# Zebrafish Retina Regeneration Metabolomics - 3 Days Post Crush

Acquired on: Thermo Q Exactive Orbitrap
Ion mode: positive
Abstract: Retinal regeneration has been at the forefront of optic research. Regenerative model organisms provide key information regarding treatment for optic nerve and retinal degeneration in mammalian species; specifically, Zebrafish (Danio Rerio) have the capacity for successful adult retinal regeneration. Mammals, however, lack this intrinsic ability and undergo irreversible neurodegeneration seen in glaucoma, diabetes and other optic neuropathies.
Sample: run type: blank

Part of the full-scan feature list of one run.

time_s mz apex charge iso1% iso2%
587 162.058 2.5e4 - - -
587 88.040 2.3e4 - - -
588 460.867 4.5e4 - - -
588 214.002 4.3e4 - - -
588 424.845 4.3e4 - - -
588 151.950 3.2e4 - - -
590 169.159 2.7e4 - - -
590 115.089 2.7e4 - - -
590 164.008 2.1e4 - - -
591 123.044 2.7e4 - - -
591 350.848 2.4e4 - - -
591 110.060 2.3e4 - - -
593 253.216 2.5e4 - - -
593 118.123 2.3e4 - - -
594 200.974 3.4e4 - - -
594 382.005 2.6e4 - - -
594 424.896 2.4e4 - - -
594 102.055 2.4e4 - - -
594 172.133 2.3e4 - - -
595 184.003 2.4e4 - - -
595 323.888 2.1e4 - - -
595 178.058 2.0e4 - - -
596 314.916 2.1e4 - - -
597 132.077 5.4e4 - - -
597 324.877 2.8e4 - - -
597 99.044 2.6e4 - - -
597 234.956 2.5e4 - - -
598 372.830 3.3e4 - - -
598 278.872 2.6e4 - - -
598 130.050 2.2e4 - - -
599 99.056 2.9e4 - - -
600 393.291 2.6e4 - - -
600 142.962 2.5e4 - - -
600 164.136 2.2e4 - - -
602 360.362 2.2e4 - - -
603 283.263 2.5e4 - - -
603 240.131 2.5e4 - - -
604 213.148 2.6e4 - - -
605 309.227 3.3e4 - - -
605 141.164 2.5e4 - - -
607 252.188 2.7e4 - - -
608 211.940 2.5e4 - - -
608 122.060 2.3e4 - - -
608 166.107 2.0e4 - - -
609 162.058 2.7e4 - - -
609 479.982 2.6e4 - - -
609 187.096 2.5e4 - - -
609 99.044 2.5e4 - - -
610 115.089 2.8e4 - - -
610 157.061 2.3e4 - - -
611 346.859 4.5e4 - - -
611 142.960 3.0e4 - - -
611 193.107 2.4e4 - - -
612 267.927 2.9e4 - - -
612 350.848 2.6e4 - - -
612 159.101 2.2e4 - - -
613 151.950 2.7e4 - - -
613 102.055 2.4e4 - - -
614 289.293 4.6e4 - - -
614 242.284 2.9e4 - - -
614 327.078 2.4e4 - - -
615 97.076 4.2e4 - - -
615 217.112 3.4e4 - - -
615 205.159 2.8e4 - - -
615 85.065 2.4e4 - - -
615 218.186 2.2e4 - - -
615 360.023 2.0e4 - - -
616 399.250 3.3e4 - - -
616 157.170 3.0e4 - - -
616 251.164 2.3e4 - - -
618 296.882 3.4e4 - - -
618 75.056 2.6e4 - - -
618 108.074 2.4e4 - - -
619 272.878 2.7e4 - - -
620 115.088 2.9e4 - - -
620 104.107 2.8e4 - - -
620 172.133 2.6e4 - - -
620 178.058 2.5e4 - - -
620 130.050 2.1e4 - - -
621 162.128 2.6e4 - - -
621 221.938 2.5e4 - - -
622 292.934 3.7e4 - - -
622 142.918 3.4e4 - - -
622 148.097 2.2e4 - - -
624 186.149 2.1e4 - - -
625 240.092 2.4e4 - - -
625 251.200 2.2e4 - - -
626 157.061 3.0e4 - - -
626 152.016 2.7e4 - - -
626 307.915 2.1e4 - - -
626 172.097 2.1e4 - - -
627 115.089 3.2e4 - - -
627 159.101 2.1e4 - - -
628 188.128 2.7e4 - - -
629 177.127 2.4e4 - - -
629 85.065 2.3e4 - - -
630 171.076 1.9e4 - - -
631 206.055 5.2e4 - - -
631 125.071 3.8e4 - - -
631 160.097 3.7e4 - - -
631 330.932 3.7e4 - - -
632 81.045 2.7e4 - - -
632 99.044 2.7e4 - - -
632 179.143 2.3e4 - - -
633 218.186 2.4e4 - - -
634 128.951 3.9e4 - - -
634 130.966 3.0e4 - - -
634 112.120 2.8e4 - - -
634 123.044 2.5e4 - - -
634 201.123 2.4e4 - - -
634 168.919 2.4e4 - - -
634 138.136 2.3e4 - - -
636 371.315 2.4e4 - - -
637 271.226 2.6e4 - - -
638 316.870 4.6e4 - - -
638 90.055 2.4e4 - - -
638 181.139 2.3e4 - - -
639 211.940 2.9e4 - - -
639 102.055 2.9e4 - - -
639 242.284 2.4e4 - - -
639 85.065 2.1e4 - - -
640 253.216 2.7e4 - - -
642 125.032 2.3e4 - - -
643 428.036 5.2e4 - - -
643 98.072 4.0e4 - - -
643 256.935 2.1e4 - - -
644 210.905 2.7e4 - - -
644 80.050 2.5e4 - - -
644 186.149 2.1e4 - - -
646 340.865 2.7e4 - - -
646 327.078 2.4e4 - - -
647 156.063 4.1e4 - - -
647 217.103 3.9e4 - - -
647 132.077 2.5e4 - - -
647 169.159 2.5e4 - - -
647 201.123 2.4e4 - - -
647 123.092 2.2e4 - - -
648 114.094 4.6e4 - - -
648 75.056 2.4e4 - - -
648 114.111 2.2e4 - - -
649 122.060 2.8e4 - - -
649 285.298 2.6e4 - - -
649 350.848 2.5e4 - - -
649 172.133 2.3e4 - - -
650 366.864 4.6e4 - - -
650 228.196 3.3e4 - - -
651 272.185 4.5e4 - - -
651 305.251 2.7e4 - - -
651 165.127 2.6e4 - - -
652 236.907 4.1e4 - - -
652 310.860 3.3e4 - - -
652 72.938 2.4e4 - - -
652 238.901 2.3e4 - - -
652 88.040 2.3e4 - - -
653 108.056 3.1e4 - - -
653 211.940 2.7e4 - - -
653 444.031 2.7e4 - - -
653 112.120 2.3e4 - - -
654 193.107 2.3e4 - - -
654 172.097 2.1e4 - - -
655 289.925 3.2e4 - - -
655 384.857 2.7e4 - - -
655 187.096 2.5e4 - - -
655 177.127 2.3e4 - - -
655 183.988 2.3e4 - - -
655 159.157 2.1e4 - - -
656 362.875 6.0e4 - - -
656 278.893 4.9e4 - - -
656 130.056 3.5e4 - - -
656 424.896 3.2e4 - - -
656 332.842 3.0e4 - - -
656 108.074 2.7e4 - - -
657 141.164 2.3e4 - - -
657 125.032 2.3e4 - - -
659 330.910 3.8e4 - - -
659 450.018 2.9e4 - - -
659 178.058 2.2e4 - - -
660 142.026 2.8e4 - - -
660 136.087 2.5e4 - - -
660 109.076 2.5e4 - - -
661 304.894 5.6e4 - - -
661 254.899 3.7e4 - - -
661 180.990 2.9e4 - - -
661 284.859 2.4e4 - - -
662 237.924 3.7e4 - - -
662 99.044 2.8e4 - - -
662 354.876 2.6e4 - - -
663 168.919 2.8e4 - - -
663 252.188 2.2e4 - - -
664 284.888 5.5e4 - - -
664 201.123 2.6e4 - - -
664 184.003 2.5e4 - - -
665 398.897 4.1e4 - - -
665 188.128 2.5e4 - - -
665 250.201 2.3e4 - - -
666 218.920 2.6e4 - - -
666 110.060 2.5e4 - - -
667 300.904 3.2e4 - - -
667 251.200 2.3e4 - - -
667 130.050 2.0e4 - - -
669 332.331 3.2e4 - - -
670 262.922 5.3e4 - - -
670 164.008 3.0e4 - - -
670 75.056 2.5e4 - - -
670 271.226 2.5e4 - - -
671 305.912 5.5e4 - - -
671 360.362 3.5e4 - - -
671 81.045 2.5e4 - - -
672 278.917 2.7e4 - - -
673 104.107 3.7e4 - - -
674 137.107 4.0e4 - - -
674 218.902 2.5e4 - - -
674 99.056 2.2e4 - - -
674 74.069 2.0e4 - - -
675 162.128 3.0e4 - - -
675 256.935 2.8e4 - - -
675 464.017 2.4e4 - - -
678 137.107 5.6e4 - - -
678 313.881 3.6e4 - - -
678 218.920 2.9e4 - - -
679 145.170 4.1e4 - - -
679 619.527 2.9e4 - - -
679 145.133 2.5e4 - - -
680 151.131 3.7e4 - - -
680 217.112 3.5e4 - - -
680 271.226 3.3e4 - - -
680 485.999 3.0e4 - - -
680 184.889 2.9e4 - - -
680 210.133 2.9e4 - - -
680 242.284 2.9e4 - - -
680 165.147 2.8e4 - - -
680 507.981 2.5e4 - - -
681 87.092 5.8e4 - - -
681 222.888 4.6e4 - - -
681 111.092 2.9e4 - - -
681 166.086 2.3e4 - - -
681 346.890 2.3e4 - - -
682 137.107 6.1e4 - - -
682 300.885 4.8e4 - - -
683 410.004 5.1e4 - - -
683 139.048 2.5e4 - - -
684 175.954 4.2e4 - - -
684 143.154 4.1e4 - - -
684 139.123 3.0e4 - - -
684 132.987 2.7e4 - - -
684 156.948 2.4e4 - - -
685 131.162 4.7e4 - - -
685 356.977 3.2e4 - - -
685 445.119 2.4e4 - - -
685 108.074 2.3e4 - - -
685 75.056 2.2e4 - - -
686 258.933 5.0e4 - - -
686 647.558 4.9e4 - - -
686 218.936 4.3e4 - - -
686 118.972 2.7e4 - - -
687 227.925 5.4e4 - - -
687 294.939 5.4e4 - - -
687 258.980 4.9e4 - - -
687 264.253 3.3e4 - - -
687 336.949 2.9e4 - - -
687 311.929 2.6e4 - - -
687 89.080 2.1e4 - - -
688 136.048 4.7e4 - - -
688 163.123 4.5e4 - - -
688 334.885 2.6e4 - - -
689 82.945 4.4e4 - - -
689 334.996 2.9e4 - - -
689 378.960 2.5e4 - - -
689 286.055 2.1e4 - - -
691 345.062 5.7e4 - - -
691 136.073 4.2e4 - - -
691 896.769 3.2e4 - - -
691 129.110 2.4e4 - - -
691 299.258 1.9e4 - - -
692 165.925 3.7e4 - - -
692 179.996 3.2e4 - - -
692 90.055 2.1e4 - - -
693 122.060 3.3e4 - - -
693 149.096 3.0e4 - - -
693 305.251 2.7e4 - - -
693 138.136 2.4e4 - - -
693 229.143 2.2e4 - - -
694 877.725 5.8e4 1 74 -
694 903.740 5.1e4 1 59 -
694 846.754 4.2e4 1 61 -
694 263.970 4.1e4 - - -
694 851.709 3.7e4 - - -
694 88.040 2.2e4 - - -
695 121.029 4.0e4 - - -
695 123.044 3.9e4 - - -
695 137.060 3.5e4 - - -
696 905.756 5.0e4 - - -
696 87.081 3.9e4 - - -
696 252.188 2.3e4 - - -
696 112.120 2.3e4 - - -
697 853.725 5.0e4 - - -
697 109.065 3.5e4 - - -
697 229.216 3.5e4 - - -
697 281.050 3.1e4 - - -
698 822.754 5.8e4 - - -
698 85.078 5.2e4 - - -
698 115.112 3.6e4 - - -
698 99.044 3.6e4 - - -
698 203.106 2.0e4 - - -
699 217.158 4.5e4 - - -
699 85.065 4.5e4 - - -
699 836.769 4.4e4 - - -
699 152.016 4.0e4 - - -
699 70.066 3.6e4 - - -
699 225.060 3.5e4 - - -
699 116.032 3.2e4 - - -
699 211.205 3.1e4 - - -
699 166.086 2.7e4 - - -
699 90.064 2.7e4 - - -
700 298.082 5.8e4 - - -
700 299.061 5.3e4 - - -
700 75.045 4.4e4 - - -
700 107.049 3.8e4 - - -
700 299.079 3.7e4 - - -
700 810.754 3.1e4 - - -
700 71.050 2.9e4 - - -
700 217.112 2.8e4 - - -
700 81.045 2.7e4 - - -
700 136.076 2.3e4 - - -
700 185.190 2.1e4 - - -
701 151.075 4.2e4 - - -
701 213.148 3.7e4 - - -
701 97.102 3.7e4 - - -
701 224.063 3.7e4 - - -
701 116.053 3.6e4 - - -
701 447.346 2.4e4 - - -
702 235.205 5.1e4 - - -
702 179.143 3.2e4 - - -
702 149.132 2.9e4 - - -
702 103.039 2.3e4 - - -
703 330.008 3.3e4 - - -
703 300.900 3.0e4 - - -
703 824.769 3.0e4 - - -
703 222.185 2.8e4 - - -
703 162.128 2.3e4 - - -
704 84.083 5.5e4 - - -
704 227.164 3.3e4 - - -
704 205.158 3.3e4 - - -
704 140.107 2.1e4 - - -
705 217.112 3.8e4 - - -
706 177.138 3.0e4 - - -
706 130.050 2.8e4 - - -
706 225.148 2.3e4 - - -
707 224.149 2.8e4 - - -
707 385.350 2.5e4 - - -
708 254.183 3.8e4 - - -
708 537.164 3.5e4 - - -
708 332.279 3.0e4 - - -
708 285.298 2.8e4 - - -
708 88.040 2.3e4 - - -
709 213.148 3.7e4 - - -
709 239.200 3.5e4 - - -
709 116.096 3.0e4 - - -
709 269.247 2.9e4 - - -
710 90.064 2.7e4 - - -
710 187.096 2.6e4 - - -
710 244.191 2.6e4 - - -
710 163.096 2.4e4 - - -
710 306.272 2.3e4 - - -
710 129.110 2.2e4 - - -
711 305.251 2.3e4 - - -
713 108.045 3.2e4 - - -
713 211.133 2.7e4 - - -
713 180.159 2.3e4 - - -
713 293.195 2.2e4 - - -
714 150.091 2.6e4 - - -
715 256.935 4.4e4 - - -
715 642.342 3.3e4 - - -
715 199.101 2.9e4 - - -
715 206.120 2.8e4 - - -
715 198.087 2.7e4 - - -
715 142.086 2.7e4 - - -
716 166.086 2.8e4 - - -
716 283.263 2.5e4 - - -
716 90.055 2.5e4 - - -
717 550.217 2.8e4 - - -
717 308.279 2.6e4 - - -
718 227.154 2.9e4 - - -
718 116.098 2.0e4 - - -
719 213.148 3.3e4 - - -
719 154.990 2.9e4 - - -
719 81.045 2.7e4 - - -
719 277.922 2.6e4 - - -
719 115.131 2.6e4 - - -
719 99.044 2.3e4 - - -
720 201.123 2.8e4 - - -
720 72.938 2.6e4 - - -
720 208.169 2.3e4 - - -
721 282.279 3.5e4 - - -
721 149.096 2.7e4 - - -
721 556.441 2.7e4 - - -
721 302.269 2.5e4 - - -
722 193.122 3.0e4 - - -
722 436.254 2.5e4 - - -
722 160.097 2.2e4 - - -
